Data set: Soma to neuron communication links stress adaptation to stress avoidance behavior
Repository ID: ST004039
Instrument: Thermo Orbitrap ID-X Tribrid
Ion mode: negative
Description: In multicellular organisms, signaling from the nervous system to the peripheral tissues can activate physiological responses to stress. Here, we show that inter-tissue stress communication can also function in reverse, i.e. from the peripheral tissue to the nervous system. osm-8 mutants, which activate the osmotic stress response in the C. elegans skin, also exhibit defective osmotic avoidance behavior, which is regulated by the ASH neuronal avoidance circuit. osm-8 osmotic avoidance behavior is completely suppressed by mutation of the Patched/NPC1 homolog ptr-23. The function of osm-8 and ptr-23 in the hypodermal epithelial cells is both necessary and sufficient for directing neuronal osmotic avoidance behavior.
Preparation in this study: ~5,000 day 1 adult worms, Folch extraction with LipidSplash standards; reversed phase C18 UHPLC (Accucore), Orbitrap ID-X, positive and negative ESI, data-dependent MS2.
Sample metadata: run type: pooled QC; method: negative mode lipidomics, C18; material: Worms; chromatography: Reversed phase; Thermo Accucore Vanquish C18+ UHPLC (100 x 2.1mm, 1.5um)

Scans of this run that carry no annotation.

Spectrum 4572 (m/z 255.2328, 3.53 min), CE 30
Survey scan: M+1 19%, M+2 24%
      m/z     Abund
-------------------
   87.009         8
  255.232       999

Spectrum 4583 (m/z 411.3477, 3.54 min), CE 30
      m/z     Abund
-------------------
   59.014       150
   87.008        90
  303.134        83
  352.204        78
  393.340       107
  411.353       999

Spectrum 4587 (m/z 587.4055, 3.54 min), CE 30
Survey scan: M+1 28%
      m/z     Abund
-------------------
  212.244       126
  288.293       999
  295.259       124
  319.135       148
  513.370       438

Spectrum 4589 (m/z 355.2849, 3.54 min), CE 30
      m/z     Abund
-------------------
   59.014       210
   70.018       165
   73.030       180
   85.875       155
   90.125       162
  113.061       186
  131.955       190
  297.243       333
  337.276       205
  355.283       999

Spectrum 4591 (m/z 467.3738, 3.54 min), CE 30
      m/z     Abund
-------------------
   59.014       129
   61.988       102
  269.249       140
  270.252       392
  467.377       999

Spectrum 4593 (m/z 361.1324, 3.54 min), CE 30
      m/z     Abund
-------------------
   59.014       830
   87.248       135
  121.531       142
  301.166       136
  361.133       999

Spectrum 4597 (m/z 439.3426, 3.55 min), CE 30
      m/z     Abund
-------------------
   59.014       207
  196.843       132
  338.227       222
  381.338       176
  382.215       171
  395.296       999

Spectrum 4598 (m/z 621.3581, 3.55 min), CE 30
      m/z     Abund
-------------------
   80.942       499
   97.972       434
  158.086       415
  210.057       458
  277.124       999
  301.217       443
  440.846       467

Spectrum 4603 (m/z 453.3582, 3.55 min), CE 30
      m/z     Abund
-------------------
   59.014       377
   61.988       278
  102.030       190
  197.805       174
  393.177       233
  396.883       175
  453.355       999

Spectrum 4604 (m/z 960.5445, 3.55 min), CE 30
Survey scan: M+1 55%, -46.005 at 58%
      m/z     Abund
-------------------
  280.605       251
  281.249       999
  817.070       220

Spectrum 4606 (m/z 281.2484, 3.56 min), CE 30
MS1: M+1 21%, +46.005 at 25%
      m/z     Abund
-------------------
  281.141         6
  281.182        11
  281.249       999
  281.330         7

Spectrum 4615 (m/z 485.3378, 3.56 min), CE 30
      m/z     Abund
-------------------
   59.014       480
  112.986       153
  160.918       105
  283.187       105
  288.292       999
  301.212       120

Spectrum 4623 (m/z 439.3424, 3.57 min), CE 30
      m/z     Abund
-------------------
   64.981       230
  165.910       231
  396.301       641
  425.076       999

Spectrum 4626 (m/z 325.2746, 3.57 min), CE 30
      m/z     Abund
-------------------
  270.869       135
  281.250       233
  325.279       999

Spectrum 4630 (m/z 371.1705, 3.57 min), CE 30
      m/z     Abund
-------------------
   59.014       997
   62.063       265
  194.996       244
  337.275       413
  353.036       999

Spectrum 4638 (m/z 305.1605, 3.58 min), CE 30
      m/z     Abund
-------------------
   53.062       405
   59.014       999
  141.017       566
  150.816       312
  280.931       356

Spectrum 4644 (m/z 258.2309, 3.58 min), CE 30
      m/z     Abund
-------------------
   59.014       558
   60.310       407
   73.851       662
   87.009       999
  101.509       441
  135.936       383

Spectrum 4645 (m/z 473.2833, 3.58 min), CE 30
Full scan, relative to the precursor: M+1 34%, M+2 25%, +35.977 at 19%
      m/z     Abund
-------------------
   52.587        45
   59.014        99
   64.490        26
   65.803        22
   83.438        21
  105.644        23
  109.420        21
  473.283       999

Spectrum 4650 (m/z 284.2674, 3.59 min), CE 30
      m/z     Abund
-------------------
   52.212       110
   87.176       115
  104.501       120
  125.279       107
  284.267       999

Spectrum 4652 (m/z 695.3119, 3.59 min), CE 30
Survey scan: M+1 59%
      m/z     Abund
-------------------
  200.099        16
  274.053        19
  301.219        57
  464.153        17
  695.312       999

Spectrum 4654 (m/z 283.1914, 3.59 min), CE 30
      m/z     Abund
-------------------
  283.118        35
  283.193        48
  283.228       123
  283.264       999
  283.295        18
  283.305        28

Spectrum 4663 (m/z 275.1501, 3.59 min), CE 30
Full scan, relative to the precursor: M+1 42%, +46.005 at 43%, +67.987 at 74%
      m/z     Abund
-------------------
   59.014       661
   99.046       377
  161.048       312
  275.151       999

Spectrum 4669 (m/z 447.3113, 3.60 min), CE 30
      m/z     Abund
-------------------
   59.014       879
   87.009       558
  125.926       291
  225.008       999

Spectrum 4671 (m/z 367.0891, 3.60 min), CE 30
      m/z     Abund
-------------------
  323.297       807
  349.273       558
  367.091       999

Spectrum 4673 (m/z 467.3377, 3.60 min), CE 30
      m/z     Abund
-------------------
   59.014        31
   59.920        34
   72.079        31
  112.924        28
  140.012        45
  196.038        65
  197.042        31
  214.050        39
  269.249       361
  270.252       999

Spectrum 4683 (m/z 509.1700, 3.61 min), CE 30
      m/z     Abund
-------------------
   59.014        67
  293.071       147
  425.076       315
  478.735        68
  493.140       999
  509.173       141

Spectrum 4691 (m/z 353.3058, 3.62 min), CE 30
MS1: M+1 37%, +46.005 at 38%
      m/z     Abund
-------------------
   86.371       999
  120.542       964
  139.719       941

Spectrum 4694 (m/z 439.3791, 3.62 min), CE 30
      m/z     Abund
-------------------
   59.014       267
  301.218       278
  379.322       151
  381.336       320
  382.218       145
  395.298       529
  421.109       143
  439.382       999

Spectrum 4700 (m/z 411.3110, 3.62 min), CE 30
      m/z     Abund
-------------------
   59.014       999
   87.009       739
  246.053       668
  345.711       817
  393.341       728
  407.847       557

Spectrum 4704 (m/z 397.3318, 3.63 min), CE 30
      m/z     Abund
-------------------
  397.222       155
  397.334       999
  584.592       134
 1079.888       129
 5062.068       168

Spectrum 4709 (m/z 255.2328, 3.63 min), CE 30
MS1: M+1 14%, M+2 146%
      m/z     Abund
-------------------
  211.134         5
  255.233       999

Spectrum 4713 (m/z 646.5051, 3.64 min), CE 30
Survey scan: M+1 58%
      m/z     Abund
-------------------
   76.106        21
  203.180        40
  257.227       180
  269.251        34
  281.249        44
  301.172        29
  301.217       999
  302.222        66
  433.080        22
  629.110        30

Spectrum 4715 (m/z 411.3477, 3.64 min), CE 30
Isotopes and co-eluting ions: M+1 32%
      m/z     Abund
-------------------
   59.014       105
  101.935        59
  227.163        51
  393.343        77
  406.673        49
  411.353       999

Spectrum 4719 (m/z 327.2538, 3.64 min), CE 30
      m/z     Abund
-------------------
   59.014       168
   87.009        78
  113.060        89
  309.245       223
  327.251       999

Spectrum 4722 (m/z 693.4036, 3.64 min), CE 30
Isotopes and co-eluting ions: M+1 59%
      m/z     Abund
-------------------
  130.150       188
  132.131       222
  150.132       206
  301.219       999
  391.184       212

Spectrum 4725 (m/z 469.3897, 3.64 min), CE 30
      m/z     Abund
-------------------
   59.014       326
  270.252       207
  451.369       122
  469.393       999

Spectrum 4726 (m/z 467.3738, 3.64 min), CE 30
      m/z     Abund
-------------------
  196.038       106
  197.042        34
  214.048        27
  269.249       387
  270.252       999
  467.376       183

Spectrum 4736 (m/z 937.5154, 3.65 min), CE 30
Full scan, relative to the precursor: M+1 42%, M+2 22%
      m/z     Abund
-------------------
  203.180        36
  219.234        33
  257.228       208
  301.217       999
  512.155        35
  599.622        38
  931.215        35
  937.524       107

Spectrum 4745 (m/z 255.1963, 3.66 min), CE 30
      m/z     Abund
-------------------
  255.123         8
  255.163        10
  255.198        95
  255.233       999
  255.259        19

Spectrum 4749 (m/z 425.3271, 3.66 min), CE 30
      m/z     Abund
-------------------
   59.014       999
   62.885       427
   88.059       523
  191.880       492
  225.011       463
  233.886       487
  349.372       434

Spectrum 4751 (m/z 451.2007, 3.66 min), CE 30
      m/z     Abund
-------------------
  105.889       508
  143.096       692
  219.052       999
  254.296       727
  264.858       590
  291.091       631
  292.684       618
  333.899       607
  391.180       715
  433.171       701

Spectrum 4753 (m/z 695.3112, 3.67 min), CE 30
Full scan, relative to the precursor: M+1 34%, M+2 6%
      m/z     Abund
-------------------
   77.481       999
   85.527       747
  245.093       748
  284.169       859
  413.928       797

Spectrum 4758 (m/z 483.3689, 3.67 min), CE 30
      m/z     Abund
-------------------
   59.014       612
   87.009       240
  134.975       203
  168.146       247
  232.879       219
  290.358       227
  423.388       260
  483.363       999

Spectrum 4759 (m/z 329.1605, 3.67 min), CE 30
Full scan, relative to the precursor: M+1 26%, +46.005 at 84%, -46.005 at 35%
      m/z     Abund
-------------------
   59.014       988
   74.008       296
   87.009       413
  311.221       320
  329.163       999

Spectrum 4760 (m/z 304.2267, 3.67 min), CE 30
      m/z     Abund
-------------------
   59.014       772
   88.899       682
  296.243       500
  304.230       999

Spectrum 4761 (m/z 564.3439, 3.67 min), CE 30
      m/z     Abund
-------------------
   61.988        88
   83.905        52
   90.953        51
  115.040       232
  246.737        52
  269.249       165
  362.243        55
  454.657        61
  564.344       999

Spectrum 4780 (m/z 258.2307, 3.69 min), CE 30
      m/z     Abund
-------------------
   53.018       489
   59.014       999
   87.009       822
  129.057       494
  186.035       541

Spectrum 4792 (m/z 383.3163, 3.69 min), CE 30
      m/z     Abund
-------------------
  195.932       133
  257.228       238
  301.217       999
  339.235       393

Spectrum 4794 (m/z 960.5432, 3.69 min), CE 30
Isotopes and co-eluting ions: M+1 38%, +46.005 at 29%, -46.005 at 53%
      m/z     Abund
-------------------
  253.291       257
  281.250       999
  286.291       248
  506.330       245

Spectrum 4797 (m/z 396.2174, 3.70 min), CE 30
      m/z     Abund
-------------------
   61.988       866
   81.071       802
  142.174       820
  341.780       955
  396.216       999

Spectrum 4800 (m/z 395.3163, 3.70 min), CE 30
      m/z     Abund
-------------------
   57.861       217
   74.574       220
   77.798       258
  143.218       244
  395.312       999

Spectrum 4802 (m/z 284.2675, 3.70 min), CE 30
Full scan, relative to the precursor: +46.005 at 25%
      m/z     Abund
-------------------
   59.014       118
  118.024        87
  196.799       105
  284.268       999

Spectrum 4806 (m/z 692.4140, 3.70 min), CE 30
      m/z     Abund
-------------------
   87.925       210
  115.040       999
  269.249       214
  295.264       665

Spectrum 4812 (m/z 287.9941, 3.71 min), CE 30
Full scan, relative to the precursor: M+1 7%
      m/z     Abund
-------------------
   59.014       999
   71.083        32
  160.158        30
  176.038        35
  203.974       129
  227.975       164
  228.982        48

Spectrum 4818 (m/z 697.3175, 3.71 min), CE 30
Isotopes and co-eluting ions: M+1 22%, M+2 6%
      m/z     Abund
-------------------
   78.055       862
  231.883       999
  356.452       877

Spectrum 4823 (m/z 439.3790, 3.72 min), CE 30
      m/z     Abund
-------------------
   59.014       296
  381.335       260
  395.296       281
  439.384       999

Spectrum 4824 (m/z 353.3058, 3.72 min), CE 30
      m/z     Abund
-------------------
   84.950        67
   97.054        68
  353.310       999

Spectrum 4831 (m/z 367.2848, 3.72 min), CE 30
      m/z     Abund
-------------------
   80.055       196
   82.887       176
  367.283       999

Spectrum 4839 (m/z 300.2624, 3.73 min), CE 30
      m/z     Abund
-------------------
   59.014       406
  257.228       326
  300.262       999

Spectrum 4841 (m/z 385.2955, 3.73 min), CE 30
      m/z     Abund
-------------------
   59.014       999
   62.314       342
  248.321       345
  385.300       607

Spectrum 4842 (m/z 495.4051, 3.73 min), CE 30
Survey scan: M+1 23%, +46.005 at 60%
      m/z     Abund
-------------------
   59.014       333
   97.066       158
  220.911       161
  389.685       175
  495.410       999

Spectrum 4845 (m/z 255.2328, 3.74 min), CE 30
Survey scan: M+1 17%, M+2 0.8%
      m/z     Abund
-------------------
  255.163         9
  255.199        66
  255.233       999

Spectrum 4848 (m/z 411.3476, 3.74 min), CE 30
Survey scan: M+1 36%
      m/z     Abund
-------------------
   87.788        40
  113.652        42
  133.629        46
  204.574        43
  266.226        40
  393.337        90
  411.352       999
